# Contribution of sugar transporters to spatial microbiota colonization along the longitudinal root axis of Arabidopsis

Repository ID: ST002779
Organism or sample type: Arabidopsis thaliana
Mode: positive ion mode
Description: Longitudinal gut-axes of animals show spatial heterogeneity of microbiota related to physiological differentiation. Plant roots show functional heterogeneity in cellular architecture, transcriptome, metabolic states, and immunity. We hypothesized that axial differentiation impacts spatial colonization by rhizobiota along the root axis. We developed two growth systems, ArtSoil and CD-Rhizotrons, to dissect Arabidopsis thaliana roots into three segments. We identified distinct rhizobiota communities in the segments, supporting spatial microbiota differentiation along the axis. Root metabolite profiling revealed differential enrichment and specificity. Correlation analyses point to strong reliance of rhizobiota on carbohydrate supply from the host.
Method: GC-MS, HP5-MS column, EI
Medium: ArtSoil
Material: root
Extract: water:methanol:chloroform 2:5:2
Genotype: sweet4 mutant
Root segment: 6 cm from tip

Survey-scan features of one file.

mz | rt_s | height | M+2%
219.1 | 847 | 2.9e3 | -
231.0 | 847 | 2.4e3 | -
293.1 | 847 | 2.2e3 | -
143.0 | 847 | 1.7e3 | -
277.1 | 847 | 1.6e3 | -
146.1 | 851 | 3.1e3 | -
174.0 | 852 | 3.5e3 | -
66.9 | 855 | 1.6e3 | -
146.1 | 855 | 5.2e3 | -
379.1 | 856 | 2.2e3 | 19
217.1 | 856 | 6.5e3 | -
218.1 | 856 | 2.7e3 | -
191.0 | 857 | 4.6e3 | -
101.0 | 857 | 2.8e3 | -
189.0 | 857 | 3.0e3 | -
205.0 | 857 | 2.2e3 | -
129.0 | 857 | 9.8e3 | -
247.0 | 857 | 3.2e3 | -
116.0 | 857 | 2.9e3 | -
230.0 | 857 | 1.4e3 | -
246.1 | 857 | 5.9e3 | -
231.0 | 857 | 4.4e3 | -
89.0 | 857 | 4.0e3 | -
204.0 | 857 | 3.3e3 | -
290.1 | 857 | 3.1e3 | -
176.0 | 857 | 2.3e3 | -
172.1 | 857 | 1.8e3 | -
156.1 | 857 | 1.6e3 | -
288.0 | 857 | 1.5e3 | -
143.0 | 857 | 3.3e3 | -
244.1 | 857 | 1.6e3 | -
291.1 | 857 | 1.5e3 | -
257.0 | 858 | 1.5e3 | -
66.9 | 858 | 1.7e3 | -
335.1 | 859 | 2.5e3 | 26
210.9 | 860 | 1.6e3 | -
192.0 | 861 | 1.5e3 | -
279.1 | 862 | 3.2e3 | -
264.1 | 862 | 1.2e4 | 13
295.0 | 863 | 2.6e3 | -
219.0 | 863 | 2.3e3 | -
221.1 | 863 | 6.5e3 | 16
159.0 | 863 | 2.3e3 | -
281.0 | 863 | 2.9e3 | -
242.0 | 863 | 2.6e3 | -
243.0 | 864 | 2.1e3 | -
335.1 | 864 | 2.7e3 | 26
307.1 | 864 | 1.8e3 | -
204.1 | 864 | 3.1e3 | -
262.1 | 865 | 1.4e3 | -
228.1 | 867 | 6.2e3 | -
213.0 | 867 | 3.0e3 | -
241.0 | 867 | 1.7e3 | -
204.0 | 869 | 3.8e3 | -
179.1 | 869 | 7.4e3 | -
263.0 | 869 | 3.5e3 | -
248.0 | 869 | 2.5e3 | -
180.0 | 869 | 1.8e3 | -
173.0 | 870 | 7.2e3 | -
157.0 | 870 | 5.2e3 | -
316.1 | 870 | 4.3e3 | -
245.0 | 870 | 2.3e3 | -
66.8 | 871 | 1.7e3 | -
288.0 | 871 | 1.4e3 | -
172.0 | 872 | 1.9e3 | -
146.1 | 872 | 4.7e3 | -
277.1 | 872 | 4.2e3 | 22
364.1 | 872 | 2.6e3 | -
174.0 | 872 | 2.3e3 | -
335.1 | 872 | 3.3e3 | -
228.0 | 874 | 1.9e3 | -
163.0 | 875 | 2.2e3 | -
247.1 | 875 | 1.3e4 | 12
305.1 | 875 | 1.0e4 | -
220.1 | 875 | 6.2e3 | -
365.1 | 875 | 6.0e3 | 17
306.1 | 875 | 4.0e3 | -
301.1 | 875 | 2.4e3 | -
233.1 | 875 | 2.3e3 | -
271.0 | 875 | 1.9e3 | -
177.0 | 875 | 1.6e3 | -
406.1 | 875 | 1.6e3 | -
129.0 | 875 | 9.8e3 | -
191.1 | 875 | 7.7e3 | -
221.0 | 875 | 3.7e3 | -
435.2 | 875 | 3.4e3 | 22
375.1 | 875 | 2.1e3 | -
197.0 | 875 | 1.7e3 | -
241.0 | 875 | 1.6e3 | -
190.1 | 876 | 1.3e4 | -
157.0 | 876 | 1.2e4 | -
117.0 | 876 | 1.1e4 | -
204.1 | 876 | 1.1e4 | -
319.1 | 876 | 7.0e3 | 21
102.0 | 876 | 6.2e3 | -
143.0 | 876 | 5.8e3 | -
115.0 | 876 | 5.6e3 | -
175.1 | 876 | 5.1e3 | -
89.0 | 876 | 4.2e3 | -
260.1 | 876 | 4.1e3 | -
335.1 | 876 | 4.1e3 | 16
229.0 | 876 | 4.0e3 | -
230.1 | 876 | 3.7e3 | -
70.0 | 876 | 3.4e3 | -
303.1 | 876 | 3.3e3 | -
345.1 | 876 | 3.0e3 | -
155.0 | 876 | 2.7e3 | -
361.1 | 876 | 2.5e3 | -
199.0 | 876 | 2.4e3 | -
169.0 | 876 | 2.1e3 | -
208.0 | 876 | 2.0e3 | -
291.1 | 876 | 1.8e3 | -
213.0 | 876 | 1.7e3 | -
150.9 | 876 | 1.5e3 | -
227.0 | 876 | 1.4e3 | -
258.0 | 876 | 1.2e4 | -
174.1 | 876 | 1.1e4 | -
172.0 | 876 | 1.1e4 | -
72.0 | 876 | 1.1e4 | -
317.1 | 876 | 1.1e4 | -
202.0 | 876 | 1.0e4 | -
132.0 | 876 | 9.3e3 | -
99.0 | 876 | 8.5e3 | -
116.0 | 876 | 8.2e3 | -
101.0 | 876 | 8.0e3 | -
259.1 | 876 | 7.0e3 | -
159.0 | 876 | 6.8e3 | -
277.1 | 876 | 5.3e3 | -
242.1 | 876 | 5.2e3 | -
203.0 | 876 | 5.2e3 | -
246.1 | 876 | 5.0e3 | -
158.0 | 876 | 4.9e3 | -
318.1 | 876 | 4.8e3 | -
186.1 | 876 | 4.4e3 | -
288.1 | 876 | 4.2e3 | -
215.0 | 876 | 4.2e3 | -
257.1 | 876 | 4.0e3 | -
231.0 | 876 | 3.9e3 | -
315.1 | 876 | 3.8e3 | -
302.1 | 876 | 3.6e3 | -
329.1 | 876 | 3.4e3 | -
200.0 | 876 | 3.1e3 | -
216.1 | 876 | 3.0e3 | -
141.0 | 876 | 2.8e3 | -
142.0 | 876 | 2.6e3 | -
160.0 | 876 | 2.6e3 | -
314.1 | 876 | 2.5e3 | -
113.0 | 876 | 2.4e3 | -
289.1 | 876 | 2.4e3 | -
198.0 | 876 | 2.4e3 | -
285.0 | 876 | 2.3e3 | -
145.0 | 876 | 2.0e3 | -
118.0 | 876 | 2.0e3 | -
214.0 | 876 | 2.0e3 | -
273.0 | 876 | 1.7e3 | -
161.0 | 876 | 1.5e3 | -
341.0 | 876 | 1.5e3 | -
185.0 | 876 | 1.5e3 | -
232.0 | 876 | 1.4e3 | -
86.0 | 876 | 4.4e3 | -
114.0 | 876 | 2.6e3 | -
144.0 | 876 | 1.8e3 | -
156.0 | 876 | 1.6e3 | -
84.0 | 876 | 3.7e3 | -
364.1 | 877 | 2.5e3 | -
428.2 | 878 | 1.1e4 | 29
403.2 | 878 | 3.6e3 | -
503.2 | 879 | 3.2e3 | -
160.0 | 879 | 3.2e3 | -
435.2 | 881 | 3.0e3 | 25
361.1 | 881 | 2.0e3 | -
393.1 | 881 | 1.5e3 | -
146.1 | 882 | 6.4e3 | -
178.0 | 882 | 5.8e3 | -
397.1 | 882 | 2.7e3 | 18
368.1 | 882 | 1.9e3 | -
369.1 | 882 | 2.4e3 | 22
287.0 | 882 | 2.2e3 | -
180.0 | 885 | 2.7e3 | -
259.1 | 885 | 7.6e3 | -
144.0 | 885 | 6.9e3 | -
334.1 | 885 | 6.7e3 | -
99.0 | 885 | 6.3e3 | -
261.1 | 885 | 6.1e3 | -
84.0 | 885 | 5.4e3 | -
433.2 | 885 | 4.5e3 | -
71.1 | 885 | 4.4e3 | -
198.1 | 885 | 4.3e3 | -
97.0 | 885 | 4.0e3 | -
393.1 | 885 | 4.0e3 | -
111.0 | 885 | 3.1e3 | -
185.0 | 885 | 2.6e3 | -
80.0 | 885 | 2.3e3 | -
68.0 | 885 | 2.3e3 | -
182.0 | 885 | 2.3e3 | -
363.1 | 885 | 2.0e3 | -
408.1 | 885 | 1.7e3 | -
153.0 | 885 | 1.7e3 | -
245.1 | 885 | 1.2e4 | -
332.1 | 885 | 1.2e4 | -
